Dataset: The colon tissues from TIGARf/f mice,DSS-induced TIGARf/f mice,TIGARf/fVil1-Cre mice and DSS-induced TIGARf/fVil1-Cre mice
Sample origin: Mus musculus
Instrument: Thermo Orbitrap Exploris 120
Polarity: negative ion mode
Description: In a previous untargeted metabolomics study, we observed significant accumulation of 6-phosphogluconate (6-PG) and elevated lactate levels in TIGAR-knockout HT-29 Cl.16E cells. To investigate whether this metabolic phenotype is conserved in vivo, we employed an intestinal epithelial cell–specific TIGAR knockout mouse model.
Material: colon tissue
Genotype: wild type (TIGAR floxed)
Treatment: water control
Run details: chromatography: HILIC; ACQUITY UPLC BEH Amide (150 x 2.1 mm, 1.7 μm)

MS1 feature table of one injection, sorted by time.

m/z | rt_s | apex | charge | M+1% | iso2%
467.3013 | 252 | 2.1e5 | 1 | 31 | -
87.0088 | 253 | 7.3e5 | - | - | -
157.0367 | 253 | 5.3e5 | 1 | 5 | -
119.9470 | 253 | 4.7e5 | - | - | -
116.9286 | 253 | 2.6e5 | - | - | -
213.0172 | 253 | 1.8e5 | - | - | -
92.9280 | 253 | 1.6e5 | - | - | -
170.8237 | 253 | 1.2e5 | - | - | -
117.0192 | 253 | 1.1e5 | - | - | -
99.0088 | 254 | 1.8e5 | - | - | -
120.0316 | 255 | 3.7e5 | - | - | -
170.8426 | 255 | 1.5e5 | - | - | -
170.8416 | 255 | 1.4e5 | - | - | -
496.3044 | 255 | 1.4e5 | - | - | -
195.9334 | 255 | 1.4e5 | - | - | -
119.9470 | 256 | 4.3e5 | - | - | -
186.1136 | 256 | 2.0e5 | - | - | -
89.0244 | 256 | 5.2e5 | - | - | -
245.9867 | 257 | 3.0e5 | - | - | -
374.9917 | 257 | 3.8e5 | - | - | -
89.0244 | 258 | 5.6e5 | - | - | -
89.0244 | 259 | 3.8e5 | - | - | -
116.9286 | 259 | 2.6e5 | - | - | -
549.1039 | 260 | 5.7e5 | 1 | 34 | 8
274.0483 | 260 | 3.1e5 | 2 | 38 | -
200.8503 | 260 | 1.4e5 | - | - | -
115.0401 | 261 | 2.0e5 | - | - | -
463.0119 | 261 | 1.3e5 | - | - | -
223.0823 | 261 | 2.8e5 | 1 | 11 | -
199.0379 | 261 | 1.3e5 | - | - | -
163.0612 | 262 | 2.2e5 | - | - | -
381.0087 | 262 | 2.1e5 | - | - | -
170.8424 | 262 | 1.4e5 | - | - | -
456.9950 | 262 | 1.4e5 | - | - | -
223.0204 | 262 | 1.2e5 | - | - | -
166.0180 | 262 | 6.0e5 | - | - | -
170.8232 | 263 | 1.4e5 | - | - | -
172.8208 | 263 | 1.2e5 | - | - | -
407.2800 | 263 | 1.8e5 | 1 | 24 | -
87.0087 | 264 | 4.8e5 | - | - | -
117.0557 | 264 | 3.6e5 | 1 | 6 | -
119.9470 | 264 | 5.0e5 | - | - | -
120.0316 | 265 | 3.9e5 | - | - | -
134.8947 | 265 | 3.9e5 | - | - | -
119.9470 | 267 | 4.8e5 | - | - | -
89.0244 | 267 | 3.1e5 | - | - | -
116.9725 | 267 | 1.6e5 | - | - | -
167.8776 | 267 | 2.9e5 | - | - | -
305.0231 | 268 | 1.2e5 | - | - | -
172.8207 | 268 | 1.2e5 | - | - | -
87.0087 | 268 | 5.8e5 | 1 | 5 | -
246.0885 | 268 | 1.7e5 | - | - | -
188.0829 | 269 | 6.6e5 | 1 | 13 | -
87.0087 | 269 | 5.8e5 | 1 | 5 | -
255.0259 | 269 | 5.6e5 | 1 | 12 | -
201.8478 | 270 | 6.1e5 | - | - | -
203.8446 | 270 | 1.3e5 | - | - | -
119.0170 | 270 | 2.1e5 | - | - | -
249.9704 | 270 | 1.6e5 | - | - | -
172.8211 | 270 | 1.5e5 | - | - | -
236.9798 | 271 | 9.4e5 | - | - | -
146.8634 | 271 | 5.1e5 | - | - | -
171.8852 | 271 | 2.3e5 | - | - | -
172.8405 | 271 | 1.3e5 | - | - | -
190.8592 | 271 | 9.2e5 | - | - | -
144.8664 | 271 | 7.9e5 | - | - | -
192.8563 | 271 | 5.1e5 | - | - | -
326.9938 | 271 | 3.2e5 | - | - | -
217.8782 | 271 | 2.0e5 | - | - | -
244.8968 | 271 | 1.3e5 | - | - | -
259.8161 | 271 | 9.6e5 | 1 | 9 | 10
263.8894 | 271 | 7.4e5 | - | - | -
220.8730 | 271 | 3.2e5 | - | - | -
247.8922 | 271 | 3.0e5 | - | - | -
256.8221 | 271 | 2.0e5 | - | - | -
223.8394 | 271 | 2.0e5 | - | - | -
258.8192 | 271 | 2.0e5 | - | - | -
253.8266 | 271 | 1.7e5 | - | - | -
220.8451 | 271 | 1.6e5 | - | - | -
299.8663 | 271 | 1.2e5 | - | - | -
217.8500 | 271 | 1.1e5 | - | - | -
154.8687 | 271 | 2.0e5 | - | - | -
186.8640 | 271 | 1.8e5 | - | - | -
156.8658 | 271 | 1.2e5 | - | - | -
155.8656 | 272 | 9.8e5 | - | - | -
161.0092 | 272 | 9.2e5 | - | - | -
143.8685 | 272 | 8.0e5 | - | - | -
193.8542 | 272 | 7.0e5 | - | - | -
89.0244 | 272 | 6.0e5 | - | - | -
225.9265 | 272 | 5.7e5 | - | - | -
119.9470 | 272 | 5.4e5 | - | - | -
175.8283 | 272 | 5.3e5 | - | - | -
299.9630 | 272 | 4.1e5 | - | - | -
145.8656 | 272 | 3.6e5 | - | - | -
193.8155 | 272 | 3.1e5 | - | - | -
178.8227 | 272 | 2.7e5 | - | - | -
198.9076 | 272 | 2.7e5 | - | - | -
147.8611 | 272 | 2.3e5 | - | - | -
186.9247 | 272 | 7.0e5 | - | - | -
106.9809 | 272 | 5.0e5 | - | - | -
171.8887 | 272 | 4.4e5 | - | - | -
232.9651 | 272 | 2.8e5 | - | - | -
266.8039 | 272 | 2.5e5 | - | - | -
206.9746 | 272 | 1.9e5 | - | - | -
121.9441 | 272 | 1.8e5 | - | - | -
200.8061 | 272 | 6.9e5 | - | - | -
159.8452 | 272 | 6.8e5 | - | - | -
262.7840 | 272 | 4.7e5 | - | - | -
268.8009 | 272 | 4.5e5 | - | - | -
202.8032 | 272 | 3.4e5 | - | - | -
139.9847 | 272 | 3.3e5 | - | - | -
264.7809 | 272 | 3.3e5 | - | - | -
270.7981 | 272 | 3.1e5 | - | - | -
203.0871 | 272 | 2.7e5 | - | - | -
79.9573 | 272 | 2.5e5 | - | - | -
210.8424 | 272 | 1.9e5 | - | - | -
179.8605 | 272 | 1.9e5 | - | - | -
208.8454 | 272 | 1.8e5 | - | - | -
488.0913 | 272 | 1.8e5 | - | - | -
152.8837 | 272 | 1.8e5 | - | - | -
80.9652 | 272 | 1.7e5 | - | - | -
150.8868 | 272 | 1.6e5 | - | - | -
247.9221 | 272 | 1.6e5 | - | - | -
284.7749 | 272 | 1.5e5 | - | - | -
272.9440 | 272 | 1.3e5 | - | - | -
161.8422 | 273 | 6.7e5 | - | - | -
260.7870 | 273 | 2.5e5 | - | - | -
278.7581 | 273 | 1.4e5 | - | - | -
179.9556 | 273 | 1.3e5 | - | - | -
180.8400 | 273 | 1.2e5 | - | - | -
151.0261 | 273 | 1.2e5 | - | - | -
172.9081 | 273 | 1.2e5 | - | - | -
178.8591 | 273 | 3.5e5 | - | - | -
158.8467 | 273 | 2.3e5 | - | - | -
177.9031 | 273 | 1.5e5 | - | - | -
122.9757 | 273 | 1.5e5 | - | - | -
108.9020 | 273 | 1.4e5 | - | - | -
204.8254 | 273 | 1.3e5 | - | - | -
154.9337 | 273 | 1.2e5 | - | - | -
194.9059 | 273 | 5.5e5 | - | - | -
180.8598 | 273 | 4.5e5 | - | - | -
340.0798 | 273 | 2.1e5 | - | - | -
178.8431 | 273 | 1.5e5 | - | - | -
312.9084 | 273 | 5.2e5 | 1 | 24 | 39
116.9286 | 273 | 3.7e5 | - | - | -
177.8600 | 273 | 3.4e5 | - | - | -
213.0172 | 273 | 3.2e5 | - | - | -
281.0142 | 273 | 1.9e5 | - | - | -
276.9779 | 273 | 1.5e5 | - | - | -
241.0013 | 273 | 1.4e5 | - | - | -
300.9679 | 273 | 1.4e5 | - | - | -
152.9367 | 273 | 1.2e5 | - | - | -
154.9474 | 273 | 1.2e5 | - | - | -
174.8608 | 274 | 2.8e5 | - | - | -
182.8616 | 274 | 1.9e5 | - | - | -
232.9246 | 274 | 1.8e5 | - | - | -
208.9346 | 274 | 1.8e5 | - | - | -
278.9284 | 274 | 1.5e5 | - | - | -
180.0336 | 274 | 6.7e5 | - | - | -
258.9210 | 274 | 3.5e5 | - | - | -
330.9190 | 274 | 3.1e5 | 1 | 23 | 46
275.9352 | 274 | 2.8e5 | - | - | -
216.9649 | 274 | 2.3e5 | - | - | -
122.9758 | 274 | 1.8e5 | - | - | -
277.9313 | 274 | 1.8e5 | - | - | -
238.9128 | 274 | 1.3e5 | - | - | -
70.9461 | 274 | 1.2e5 | - | - | -
197.9579 | 274 | 3.5e5 | - | - | -
129.0193 | 274 | 2.0e5 | - | - | -
199.9540 | 274 | 1.9e5 | - | - | -
169.8313 | 274 | 1.9e5 | - | - | -
99.9258 | 274 | 1.5e5 | - | - | -
200.9510 | 274 | 1.3e5 | - | - | -
838.0044 | 274 | 1.2e5 | 2 | 58 | -
132.8864 | 275 | 4.6e5 | 1 | 14 | -
142.9730 | 275 | 1.3e5 | - | - | -
136.8631 | 275 | 3.7e5 | - | - | -
137.9867 | 275 | 2.2e5 | - | - | -
210.9316 | 275 | 1.4e5 | - | - | -
134.8652 | 275 | 8.5e5 | - | - | -
148.8638 | 275 | 6.4e5 | - | - | -
114.9205 | 275 | 5.1e5 | - | - | -
120.0316 | 275 | 4.1e5 | - | - | -
96.9221 | 275 | 3.7e5 | - | - | -
84.9907 | 275 | 1.8e5 | - | - | -
192.9587 | 275 | 5.8e5 | - | - | -
139.8970 | 275 | 5.1e5 | - | - | -
268.8009 | 275 | 4.9e5 | - | - | -
262.7840 | 275 | 4.7e5 | - | - | -
135.0316 | 275 | 3.7e5 | - | - | -
270.7979 | 275 | 3.2e5 | - | - | -
141.8949 | 275 | 3.1e5 | - | - | -
264.7810 | 275 | 3.0e5 | - | - | -
260.7870 | 275 | 2.6e5 | - | - | -
116.9178 | 275 | 2.4e5 | - | - | -
210.8425 | 275 | 2.2e5 | - | - | -
194.9556 | 275 | 1.9e5 | - | - | -
152.8837 | 275 | 1.9e5 | - | - | -
266.8037 | 275 | 1.8e5 | - | - | -
191.8582 | 276 | 9.2e5 | - | - | -
201.8020 | 276 | 7.1e5 | - | - | -
186.9247 | 276 | 6.9e5 | - | - | -
132.9002 | 276 | 4.4e5 | - | - | -
193.8543 | 276 | 3.9e5 | - | - | -
143.8685 | 276 | 3.7e5 | - | - | -
173.8856 | 276 | 3.4e5 | - | - | -
137.8919 | 276 | 3.2e5 | - | - | -
178.8227 | 276 | 2.7e5 | - | - | -
330.0691 | 276 | 2.7e5 | - | - | -
206.9746 | 276 | 2.2e5 | - | - | -
145.8656 | 276 | 2.2e5 | - | - | -
224.0677 | 276 | 2.1e5 | - | - | -
232.9651 | 276 | 1.9e5 | - | - | -
168.8441 | 276 | 1.6e5 | - | - | -
208.8453 | 276 | 1.5e5 | - | - | -
147.8613 | 276 | 1.2e5 | - | - | -
119.9470 | 276 | 6.4e5 | - | - | -
172.8424 | 276 | 2.7e5 | - | - | -
198.9077 | 276 | 2.5e5 | - | - | -
121.9441 | 276 | 2.1e5 | - | - | -
157.8627 | 276 | 2.1e5 | - | - | -
382.9899 | 276 | 1.9e5 | - | - | -
195.9334 | 276 | 1.4e5 | - | - | -
171.8303 | 276 | 1.2e5 | - | - | -
216.8803 | 276 | 8.0e5 | - | - | -
225.9267 | 276 | 6.6e5 | - | - | -
218.8765 | 276 | 5.1e5 | - | - | -
325.0322 | 276 | 3.1e5 | - | - | -
223.8395 | 276 | 2.9e5 | - | - | -
118.9926 | 276 | 2.6e5 | - | - | -
258.8190 | 276 | 2.3e5 | - | - | -
256.8219 | 276 | 2.1e5 | - | - | -
245.8789 | 276 | 1.9e5 | - | - | -
253.8268 | 276 | 1.8e5 | - | - | -
220.8453 | 276 | 1.7e5 | - | - | -
217.8501 | 276 | 1.7e5 | - | - | -
352.0504 | 276 | 1.5e5 | - | - | -
265.8865 | 276 | 1.4e5 | - | - | -
220.8731 | 276 | 1.4e5 | - | - | -
299.8661 | 276 | 1.2e5 | - | - | -
190.8593 | 276 | 4.8e5 | - | - | -
245.8948 | 276 | 4.7e5 | - | - | -
144.8664 | 276 | 4.1e5 | - | - | -
192.8563 | 276 | 2.9e5 | - | - | -
243.8822 | 276 | 2.7e5 | - | - | -
349.0759 | 276 | 2.2e5 | - | - | -
186.8640 | 276 | 1.5e5 | - | - | -
187.8611 | 276 | 1.4e5 | - | - | -
167.8371 | 277 | 4.8e5 | - | - | -
146.8635 | 277 | 2.7e5 | - | - | -
171.8851 | 277 | 2.2e5 | - | - | -
217.8782 | 277 | 1.5e5 | - | - | -
112.9856 | 277 | 9.2e5 | - | - | -
118.9926 | 277 | 2.4e5 | - | - | -
212.7858 | 278 | 1.4e5 | - | - | -
216.7806 | 278 | 2.4e5 | 1 | 9 | 52
112.9228 | 278 | 7.2e5 | - | - | -
374.9917 | 278 | 3.0e5 | 1 | 17 | -
214.7832 | 278 | 2.7e5 | - | - | -
172.8208 | 278 | 1.5e5 | - | - | -
203.8447 | 278 | 1.1e5 | - | - | -
201.8478 | 279 | 7.0e5 | - | - | -
168.8271 | 279 | 1.2e5 | - | - | -
170.8234 | 279 | 1.6e5 | - | - | -
170.8429 | 279 | 1.6e5 | - | - | -
396.2176 | 280 | 2.3e5 | 1 | 29 | -
190.0509 | 280 | 1.3e5 | - | - | -
266.1609 | 280 | 2.2e5 | - | - | -
89.0244 | 280 | 4.0e5 | - | - | -
184.0102 | 280 | 1.6e5 | - | - | -
222.9525 | 280 | 1.2e5 | - | - | -
152.0024 | 281 | 1.9e5 | - | - | -
123.9021 | 281 | 1.7e5 | - | - | -
112.9225 | 281 | 4.3e5 | - | - | -
524.2992 | 281 | 1.3e5 | 1 | 35 | -
245.0125 | 282 | 4.5e5 | 1 | 13 | -
167.8776 | 282 | 3.1e5 | - | - | -
169.8777 | 282 | 2.5e5 | - | - | -
243.1601 | 282 | 1.9e5 | 1 | 15 | -
456.9951 | 282 | 1.2e5 | - | - | -
89.0244 | 283 | 4.3e5 | - | - | -
219.9775 | 283 | 3.0e5 | - | - | -
213.0172 | 283 | 2.1e5 | - | - | -
244.9850 | 283 | 1.4e5 | - | - | -
87.0087 | 283 | 3.8e5 | - | - | -
222.1347 | 283 | 1.7e5 | - | - | -
176.8432 | 283 | 1.5e5 | - | - | -
367.0990 | 283 | 1.3e5 | 1 | 14 | -
160.0074 | 284 | 1.6e5 | - | - | -
255.0259 | 284 | 1.4e5 | - | - | -
134.8947 | 284 | 9.2e5 | - | - | -
197.8080 | 284 | 8.3e5 | - | - | -
243.8994 | 284 | 8.1e5 | - | - | -
163.8404 | 284 | 5.1e5 | - | - | -
165.8374 | 284 | 5.1e5 | - | - | -
169.8341 | 284 | 3.6e5 | - | - | -
153.8686 | 284 | 3.5e5 | - | - | -
160.8420 | 284 | 3.3e5 | - | - | -
245.8948 | 284 | 3.2e5 | - | - | -
162.8390 | 284 | 3.1e5 | - | - | -
136.8917 | 284 | 2.9e5 | - | - | -
155.8657 | 284 | 2.1e5 | - | - | -
216.8805 | 284 | 1.8e5 | - | - | -
225.0154 | 284 | 1.4e5 | - | - | -
192.8563 | 284 | 1.4e5 | - | - | -
167.8371 | 285 | 2.4e5 | - | - | -
144.8664 | 285 | 1.8e5 | - | - | -
190.8592 | 285 | 1.9e5 | - | - | -
118.9926 | 285 | 2.8e5 | - | - | -
116.9286 | 286 | 3.1e5 | - | - | -
178.8227 | 286 | 1.8e5 | - | - | -
201.8478 | 286 | 6.3e5 | - | - | -
119.9470 | 286 | 4.7e5 | - | - | -
172.8208 | 286 | 1.3e5 | - | - | -
112.9856 | 286 | 8.8e5 | - | - | -
214.7832 | 286 | 2.8e5 | - | - | -
200.8504 | 286 | 1.3e5 | - | - | -
175.8283 | 287 | 4.3e5 | - | - | -
194.8777 | 287 | 1.7e5 | - | - | -
116.9286 | 288 | 3.2e5 | - | - | -
216.7806 | 288 | 2.5e5 | 1 | 12 | 49
118.9926 | 288 | 2.1e5 | - | - | -
218.9222 | 288 | 1.3e5 | - | - | -
170.8426 | 288 | 1.3e5 | - | - | -
170.8238 | 288 | 1.4e5 | - | - | -
119.9474 | 289 | 4.6e5 | - | - | -
212.7858 | 289 | 1.3e5 | - | - | -
116.9725 | 290 | 2.2e5 | - | - | -
172.8220 | 290 | 1.2e5 | - | - | -
119.9470 | 290 | 5.2e5 | - | - | -
217.9605 | 291 | 1.5e5 | 1 | 14 | -
93.0207 | 292 | 2.3e5 | - | - | -
120.0316 | 294 | 3.7e5 | - | - | -
189.0670 | 294 | 1.1e5 | - | - | -
87.0087 | 295 | 2.6e5 | - | - | -
192.8807 | 295 | 1.4e5 | - | - | -
116.9725 | 295 | 2.2e5 | - | - | -
216.9251 | 295 | 1.4e5 | - | - | -
242.0783 | 296 | 1.9e5 | - | - | -
119.0170 | 296 | 2.5e5 | - | - | -
118.9926 | 296 | 2.3e5 | - | - | -
120.0316 | 297 | 3.7e5 | - | - | -
463.0119 | 297 | 1.9e5 | - | - | -
87.0087 | 297 | 2.1e5 | - | - | -
121.9441 | 297 | 1.5e5 | - | - | -
116.9286 | 297 | 3.4e5 | - | - | -
103.0401 | 298 | 6.2e5 | 1 | 6 | -
112.9225 | 298 | 2.2e5 | - | - | -
93.0206 | 298 | 2.1e5 | - | - | -
381.0087 | 299 | 2.7e5 | - | - | -
283.0285 | 299 | 1.5e5 | 1 | 24 | -
143.9915 | 299 | 3.5e5 | - | - | -
305.0231 | 299 | 2.5e5 | - | - | -
223.0200 | 300 | 2.3e5 | - | - | -
387.0255 | 300 | 1.1e5 | - | - | -
243.0623 | 300 | 1.3e5 | - | - | -
188.9115 | 301 | 4.8e5 | - | - | -
190.9101 | 301 | 2.2e5 | - | - | -
224.8882 | 301 | 1.4e5 | - | - | -
172.9468 | 301 | 1.4e5 | - | - | -
222.8913 | 301 | 1.3e5 | - | - | -
71.0138 | 301 | 3.4e5 | - | - | -
127.9571 | 301 | 1.4e5 | - | - | -
261.0468 | 302 | 1.3e5 | - | - | -
249.9882 | 302 | 1.2e5 | - | - | -
112.9859 | 302 | 9.7e5 | - | - | -
87.0088 | 302 | 6.2e5 | - | - | -
277.0242 | 302 | 5.2e5 | 1 | 12 | -
99.9258 | 302 | 3.2e5 | - | - | -
171.0150 | 302 | 3.1e5 | - | - | -
257.9838 | 302 | 2.9e5 | - | - | -
112.9225 | 302 | 2.4e5 | - | - | -
395.0546 | 302 | 1.3e5 | - | - | -
212.9560 | 302 | 1.1e5 | - | - | -
221.0123 | 302 | 6.1e5 | - | - | -
115.0208 | 302 | 4.0e5 | - | - | -
199.9783 | 302 | 2.8e5 | - | - | -
155.9520 | 302 | 2.8e5 | - | - | -
329.0166 | 302 | 2.7e5 | - | - | -
118.9926 | 302 | 2.6e5 | - | - | -
204.9653 | 302 | 2.1e5 | - | - | -
241.9736 | 302 | 2.1e5 | - | - | -
359.0266 | 302 | 2.0e5 | 1 | 19 | -
389.0373 | 302 | 1.7e5 | - | - | -
174.9624 | 302 | 1.6e5 | - | - | -
307.0347 | 302 | 1.5e5 | - | - | -
217.0111 | 302 | 1.5e5 | - | - | -
313.0519 | 302 | 1.3e5 | - | - | -
146.9830 | 303 | 3.2e5 | - | - | -
73.0295 | 303 | 2.5e5 | - | - | -
225.9575 | 303 | 2.0e5 | - | - | -
210.9590 | 303 | 1.6e5 | - | - | -
203.0873 | 303 | 1.3e5 | - | - | -
205.9631 | 303 | 1.9e5 | - | - | -
189.9759 | 303 | 1.3e5 | - | - | -
120.0316 | 304 | 4.2e5 | - | - | -
119.0349 | 304 | 1.3e5 | - | - | -
348.1042 | 305 | 1.4e5 | - | - | -
184.0616 | 305 | 2.1e5 | - | - | -
154.0510 | 305 | 6.7e5 | - | - | -
